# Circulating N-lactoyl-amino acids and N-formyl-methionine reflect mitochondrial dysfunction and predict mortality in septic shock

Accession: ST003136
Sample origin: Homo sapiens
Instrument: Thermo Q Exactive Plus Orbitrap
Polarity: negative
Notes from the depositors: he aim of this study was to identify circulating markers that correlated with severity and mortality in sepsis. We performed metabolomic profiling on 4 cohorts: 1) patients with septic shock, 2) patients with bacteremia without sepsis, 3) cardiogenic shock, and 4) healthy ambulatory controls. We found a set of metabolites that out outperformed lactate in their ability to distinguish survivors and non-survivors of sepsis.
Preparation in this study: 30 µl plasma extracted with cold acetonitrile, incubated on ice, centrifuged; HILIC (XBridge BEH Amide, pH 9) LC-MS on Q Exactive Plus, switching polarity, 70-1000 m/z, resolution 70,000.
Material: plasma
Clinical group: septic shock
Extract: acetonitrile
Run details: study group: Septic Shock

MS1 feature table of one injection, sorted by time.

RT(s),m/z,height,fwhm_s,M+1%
154,207.103,7.6e4,13,-
154,263.131,7.2e4,5,-
154,166.984,7.1e4,16,-
154,264.088,6.7e4,7,-
154,280.237,6.3e4,10,-
154,169.051,5.7e4,5,-
154,164.035,5.5e4,16,-
154,431.130,5.2e4,13,-
154,126.020,5.0e4,11,-
154,225.113,4.9e4,7,-
155,296.617,7.6e5,9,24
155,289.617,7.1e5,9,34
155,103.015,6.6e5,7,-
155,389.091,6.3e5,10,20
155,295.112,5.8e5,10,32
155,193.123,5.6e5,20,14
155,76.970,5.5e5,10,-
155,349.168,5.4e5,11,55
155,157.087,5.2e5,10,14
155,283.264,4.8e5,11,21
155,218.031,4.4e5,15,-
155,226.055,3.7e5,11,-
155,263.078,3.6e5,10,26
155,196.994,3.5e5,11,-
155,344.157,3.2e5,10,36
155,176.984,2.9e5,10,-
155,154.947,2.8e5,10,-
155,473.141,2.8e5,12,25
155,336.160,2.7e5,10,-
155,95.980,2.4e5,10,-
155,275.104,2.3e5,12,-
155,139.007,2.2e5,13,-
155,185.118,2.1e5,10,-
155,230.049,2.1e5,10,-
155,173.957,2.0e5,11,-
155,247.544,1.9e5,7,-
155,88.004,1.9e5,10,-
155,469.172,1.9e5,12,35
155,429.196,1.9e5,11,25
155,174.955,1.7e5,9,-
155,221.084,1.7e5,7,-
155,232.925,1.7e5,6,-
155,312.128,1.6e5,15,-
155,343.149,1.6e5,9,-
155,181.009,1.5e5,11,-
155,525.225,1.5e5,9,-
155,181.087,1.5e5,9,-
155,261.612,1.4e5,9,49
155,92.291,1.3e5,13,-
155,263.629,1.3e5,9,-
155,106.059,1.2e5,12,-
155,473.701,1.2e5,13,-
155,227.093,1.2e5,10,-
155,370.135,1.1e5,13,-
155,351.165,1.1e5,10,-
155,305.161,9.9e4,11,-
155,190.051,9.5e4,10,-
155,180.067,9.2e4,10,-
155,341.124,9.1e4,10,-
155,317.124,8.9e4,12,-
155,138.020,8.5e4,15,-
155,319.191,8.4e4,9,-
155,127.076,7.9e4,13,-
155,264.107,7.2e4,7,-
155,155.071,7.0e4,24,-
155,229.145,7.0e4,13,-
155,223.020,6.9e4,16,-
155,507.190,6.8e4,7,-
155,186.077,6.7e4,9,-
155,321.207,6.6e4,7,-
155,198.966,6.3e4,10,-
155,263.150,6.3e4,6,-
155,99.926,5.2e4,18,-
155,186.114,5.0e4,5,-
155,116.063,4.8e4,13,-
155,493.281,4.8e4,21,-
155,144.067,3.9e4,15,-
156,331.176,1.0e6,10,19
156,202.109,9.0e5,11,11
156,391.138,8.4e5,16,25
156,113.024,6.4e5,22,-
156,285.207,4.8e5,11,19
156,208.062,4.4e5,13,12
156,281.249,4.2e5,11,-
156,127.999,4.0e5,13,-
156,189.113,3.5e5,10,-
156,225.077,3.3e5,12,-
156,511.219,3.1e5,13,27
156,265.145,2.8e5,10,-
156,157.051,2.7e5,13,-
156,162.023,2.5e5,12,-
156,158.950,2.4e5,10,-
156,262.621,2.2e5,9,36
156,115.945,2.2e5,11,-
156,99.007,2.2e5,13,-
156,170.082,2.2e5,10,-
156,199.098,2.1e5,12,-
156,287.087,2.0e5,10,-
156,96.978,1.5e5,11,-
156,166.051,1.3e5,10,-
156,197.082,1.3e5,11,-
156,122.976,1.3e5,22,-
156,383.135,1.3e5,12,-
156,268.112,1.2e5,10,-
156,79.957,1.2e5,11,-
156,260.096,1.1e5,10,-
156,187.061,1.1e5,13,-
156,134.973,1.0e5,11,-
156,369.397,9.5e4,10,-
156,102.020,9.3e4,16,-
156,600.229,9.0e4,17,-
156,315.072,8.9e4,12,-
156,337.167,8.6e4,5,-
156,543.121,8.2e4,9,-
156,99.045,8.2e4,32,-
156,185.046,8.0e4,12,-
156,553.223,8.0e4,12,-
156,120.017,7.1e4,10,-
156,370.179,7.0e4,10,-
156,570.341,6.8e4,33,-
156,215.092,6.6e4,7,-
156,154.051,6.5e4,10,-
156,100.986,6.4e4,22,-
156,845.283,6.4e4,17,-
156,465.143,5.8e4,7,-
156,139.040,5.5e4,17,-
156,269.140,5.1e4,15,-
156,341.182,4.7e4,6,-
156,96.985,4.4e4,7,-
157,73.030,6.2e5,31,-
157,448.307,5.5e5,12,31
157,112.004,3.9e5,11,-
157,117.929,3.2e5,13,-
157,118.041,2.8e5,16,-
157,180.034,2.7e5,9,-
157,201.113,2.5e5,12,-
157,179.071,2.2e5,9,-
157,367.104,2.1e5,11,-
157,514.284,2.1e5,11,43
157,283.192,2.0e5,12,-
157,407.112,1.6e5,15,-
157,197.068,1.5e5,12,-
157,185.082,1.4e5,11,-
157,467.133,1.3e5,18,-
157,136.052,1.3e5,16,-
157,368.921,1.2e5,13,-
157,191.002,1.2e5,9,-
157,200.986,1.1e5,11,-
157,120.012,9.2e4,12,-
157,497.102,9.1e4,12,-
157,323.019,9.1e4,13,-
157,489.115,8.8e4,15,-
157,179.035,8.4e4,15,-
157,413.119,8.4e4,7,-
157,783.282,8.3e4,13,-
157,201.077,8.2e4,16,-
157,154.062,7.8e4,18,-
157,204.971,7.7e4,15,-
157,158.046,7.6e4,13,-
157,164.002,7.5e4,11,-
157,161.056,7.3e4,12,-
157,122.023,7.0e4,11,-
157,116.035,5.6e4,17,-
157,156.955,5.1e4,6,-
157,223.098,4.6e4,31,-
157,439.161,4.5e4,6,-
157,152.035,4.3e4,20,-
159,451.159,6.5e5,20,-
159,369.119,4.9e5,12,20
159,117.051,2.9e5,5,-
159,219.124,2.9e5,15,-
159,245.093,2.7e5,11,22
159,214.145,2.4e5,11,-
159,197.032,2.0e5,12,-
159,232.976,1.8e5,15,-
159,71.014,1.6e5,17,-
159,171.066,1.5e5,16,-
159,203.129,1.5e5,16,-
159,173.082,1.5e5,13,-
159,778.277,1.2e5,17,43
159,159.066,1.1e5,13,-
159,369.391,1.0e5,13,-
159,110.992,1.0e5,11,-
159,336.661,1.0e5,9,-
159,118.927,9.3e4,15,-
159,161.082,8.7e4,18,-
159,233.067,8.4e4,9,-
159,199.007,7.7e4,11,-
159,89.043,7.2e4,11,-
159,434.143,6.6e4,22,-
159,474.203,5.9e4,16,-
160,210.044,5.5e5,10,-
160,117.051,3.2e5,6,-
160,131.035,2.8e5,17,-
160,92.023,2.1e5,12,-
160,143.035,2.0e5,15,-
160,137.036,1.4e5,11,-
160,155.035,7.7e4,17,-
160,123.009,7.3e4,13,-
160,183.061,7.3e4,18,-
